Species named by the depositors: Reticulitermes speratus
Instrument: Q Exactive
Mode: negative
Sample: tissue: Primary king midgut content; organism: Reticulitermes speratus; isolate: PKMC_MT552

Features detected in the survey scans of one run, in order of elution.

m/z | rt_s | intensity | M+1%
432.8202 | 2582 | 4.1e4 | -
416.8460 | 2582 | 3.4e4 | -
399.8540 | 2582 | 3.3e4 | -
350.8580 | 2582 | 3.1e4 | -
232.9312 | 2582 | 3.0e4 | -
373.9792 | 2582 | 2.9e4 | -
445.8508 | 2582 | 2.6e4 | -
440.7916 | 2582 | 2.3e4 | -
467.8412 | 2582 | 2.1e4 | -
482.8110 | 2582 | 2.0e4 | -
451.8676 | 2582 | 2.0e4 | -
324.9990 | 2582 | 1.9e4 | -
401.8530 | 2582 | 1.7e4 | -
229.9369 | 2582 | 1.6e4 | -
227.8941 | 2582 | 1.6e4 | -
435.8937 | 2582 | 1.5e4 | -
229.9203 | 2582 | 1.5e4 | -
426.8394 | 2584 | 3.6e4 | -
375.8440 | 2584 | 2.1e4 | -
253.9549 | 2584 | 1.5e4 | -
536.8111 | 2589 | 1.5e4 | -
253.9187 | 2595 | 1.7e4 | -
422.8281 | 2595 | 1.5e4 | -
698.9110 | 2595 | 1.5e4 | -
710.6674 | 2597 | 1.5e4 | -
784.7040 | 2604 | 2.3e4 | -
754.6929 | 2604 | 1.9e4 | -
722.6670 | 2609 | 1.6e4 | 71
307.8560 | 2614 | 2.1e4 | -
724.6826 | 2635 | 2.1e4 | -
503.9460 | 2637 | 1.6e4 | -
338.8668 | 2639 | 2.0e4 | -
768.7080 | 2641 | 3.8e4 | 45
354.8411 | 2641 | 1.5e4 | -
332.8500 | 2643 | 1.6e4 | -
468.8243 | 2652 | 1.7e4 | -
307.8560 | 2658 | 3.4e4 | -
364.8693 | 2665 | 3.5e4 | -
321.9038 | 2665 | 3.0e4 | -
320.8861 | 2674 | 4.4e4 | -
782.7254 | 2674 | 2.4e4 | -
307.8562 | 2675 | 2.8e4 | -
498.7843 | 2675 | 2.5e4 | -
427.8562 | 2675 | 1.9e4 | -
428.8384 | 2675 | 1.5e4 | -
750.6985 | 2681 | 1.7e4 | -
752.7137 | 2705 | 2.3e4 | 51
796.7400 | 2711 | 2.2e4 | 57
500.7843 | 2736 | 3.2e4 | -
363.9518 | 2753 | 1.6e4 | -
780.7444 | 2769 | 1.7e4 | -
778.5877 | 2796 | 4.1e4 | 55
751.5689 | 2796 | 3.6e4 | -
279.8567 | 2801 | 2.9e4 | -
325.8621 | 2803 | 2.9e4 | -
315.8333 | 2858 | 2.0e4 | -
498.7840 | 2866 | 2.4e4 | -
490.2864 | 2876 | 1.5e4 | -
307.8558 | 2886 | 2.1e4 | -
310.8578 | 2904 | 1.5e4 | -
317.8304 | 2921 | 1.6e4 | -
343.0453 | 2929 | 1.6e4 | -
307.8561 | 2956 | 4.0e4 | -
382.0003 | 2961 | 1.4e4 | -
343.0542 | 2972 | 1.5e4 | -
331.9325 | 2985 | 1.8e4 | -
336.8587 | 2990 | 2.4e4 | -
349.8675 | 2990 | 1.5e4 | -
221.8420 | 2995 | 1.7e4 | -
338.8584 | 3003 | 1.4e4 | -
336.8587 | 3027 | 3.0e4 | -
255.8222 | 3029 | 1.9e4 | -
280.9829 | 3037 | 3.4e4 | -
357.8802 | 3037 | 1.8e4 | -
349.8671 | 3044 | 4.2e4 | -
496.7882 | 3044 | 3.0e4 | -
488.8075 | 3044 | 2.8e4 | -
335.8621 | 3044 | 2.8e4 | -
404.8466 | 3044 | 2.6e4 | -
297.8274 | 3044 | 2.5e4 | -
566.7716 | 3044 | 2.2e4 | -
385.8331 | 3044 | 1.8e4 | -
310.8576 | 3044 | 1.7e4 | -
494.7889 | 3044 | 1.5e4 | -
499.7864 | 3046 | 2.4e4 | -
472.8347 | 3046 | 1.7e4 | -
359.8774 | 3048 | 1.5e4 | -
257.8192 | 3053 | 2.1e4 | -
472.8332 | 3063 | 2.5e4 | -
305.8608 | 3063 | 2.5e4 | -
586.8543 | 3063 | 2.2e4 | -
274.8900 | 3063 | 1.7e4 | -
324.8459 | 3063 | 1.5e4 | -
349.8670 | 3065 | 4.3e4 | -
335.8618 | 3065 | 4.2e4 | -
496.7883 | 3065 | 4.0e4 | -
411.9527 | 3065 | 3.2e4 | -
375.8430 | 3065 | 2.6e4 | -
453.7865 | 3065 | 2.4e4 | -
582.7451 | 3065 | 2.1e4 | -
426.8387 | 3065 | 2.0e4 | -
512.8351 | 3065 | 1.9e4 | -
521.7727 | 3065 | 1.8e4 | -
566.7707 | 3066 | 2.5e4 | -
310.8576 | 3066 | 2.4e4 | -
434.8927 | 3072 | 1.8e4 | -
399.9273 | 3074 | 3.3e4 | -
487.9719 | 3074 | 1.8e4 | -
420.9859 | 3076 | 2.5e4 | -
401.9243 | 3078 | 2.6e4 | -
349.8672 | 3083 | 3.8e4 | -
453.7864 | 3083 | 3.0e4 | -
297.8271 | 3083 | 2.7e4 | -
326.8299 | 3083 | 2.3e4 | -
385.8331 | 3083 | 2.2e4 | -
472.8340 | 3083 | 2.0e4 | -
443.8303 | 3083 | 1.6e4 | -
339.8380 | 3083 | 1.5e4 | -
369.9057 | 3087 | 1.5e4 | -
395.9422 | 3094 | 1.5e4 | -
490.2862 | 3103 | 1.5e4 | -
429.0312 | 3107 | 1.9e4 | -
427.8795 | 3121 | 1.5e4 | -
356.8304 | 3129 | 2.7e4 | -
326.8299 | 3136 | 2.5e4 | -
472.8336 | 3136 | 1.8e4 | -
363.9519 | 3136 | 1.6e4 | -
484.7894 | 3136 | 1.4e4 | -
410.9570 | 3148 | 1.7e4 | -
377.8445 | 3148 | 1.5e4 | -
326.8297 | 3153 | 2.6e4 | -
404.8464 | 3153 | 2.0e4 | -
453.7863 | 3155 | 3.2e4 | -
373.9790 | 3155 | 2.6e4 | -
341.9128 | 3157 | 1.6e4 | -
391.9858 | 3157 | 1.5e4 | -
475.9859 | 3157 | 1.4e4 | -
574.8231 | 3169 | 1.7e4 | -
499.1816 | 3171 | 1.4e4 | -
642.2839 | 3173 | 1.7e4 | -
569.8891 | 3173 | 1.6e4 | -
480.9895 | 3175 | 1.9e4 | -
653.3155 | 3176 | 1.7e4 | -
453.0042 | 3176 | 1.6e4 | -
572.0653 | 3176 | 1.6e4 | -
510.1865 | 3176 | 1.4e4 | -
482.7886 | 3178 | 4.0e4 | -
453.7864 | 3178 | 3.8e4 | -
350.9107 | 3178 | 3.7e4 | -
488.8075 | 3178 | 2.3e4 | -
537.7478 | 3178 | 1.7e4 | -
278.9026 | 3178 | 1.5e4 | -
452.2939 | 3180 | 2.9e4 | -
340.8540 | 3180 | 2.4e4 | -
484.0206 | 3180 | 1.8e4 | -
339.8380 | 3180 | 1.8e4 | -
490.2859 | 3180 | 1.6e4 | -
438.9286 | 3180 | 1.5e4 | -
600.2367 | 3180 | 1.5e4 | -
270.8797 | 3183 | 1.6e4 | -
265.1480 | 3187 | 2.2e4 | -
484.7893 | 3189 | 1.9e4 | -
340.8596 | 3189 | 1.7e4 | -
457.7845 | 3189 | 1.6e4 | -
459.8046 | 3189 | 1.5e4 | -
507.7970 | 3191 | 1.5e4 | -
572.8872 | 3191 | 1.4e4 | -
356.8767 | 3193 | 1.5e4 | -
556.8388 | 3198 | 1.7e4 | -
297.1529 | 3201 | 4.5e4 | -
409.0360 | 3201 | 1.5e4 | -
321.9076 | 3203 | 2.3e4 | -
410.8119 | 3203 | 1.5e4 | -
453.7864 | 3205 | 3.2e4 | -
382.8826 | 3205 | 1.5e4 | -
282.9507 | 3207 | 2.1e4 | -
544.8069 | 3207 | 1.6e4 | -
343.0094 | 3207 | 1.5e4 | -
744.6699 | 3211 | 2.1e4 | -
332.8832 | 3218 | 1.5e4 | -
486.7882 | 3220 | 1.6e4 | -
312.1720 | 3223 | 2.3e4 | -
471.8365 | 3223 | 1.7e4 | -
507.7971 | 3223 | 1.6e4 | -
484.7895 | 3224 | 2.7e4 | -
475.9458 | 3224 | 1.7e4 | -
515.7872 | 3226 | 1.8e4 | -
382.0589 | 3226 | 1.7e4 | -
504.7787 | 3226 | 1.6e4 | -
520.7761 | 3226 | 1.5e4 | -
253.1445 | 3231 | 1.5e4 | -
642.2828 | 3231 | 1.5e4 | -
537.9144 | 3231 | 1.5e4 | -
243.1599 | 3231 | 1.5e4 | -
372.0080 | 3235 | 1.5e4 | -
395.9422 | 3239 | 1.7e4 | -
324.9646 | 3243 | 1.8e4 | -
475.9861 | 3243 | 1.5e4 | -
409.0363 | 3243 | 1.4e4 | -
387.1145 | 3248 | 2.4e4 | -
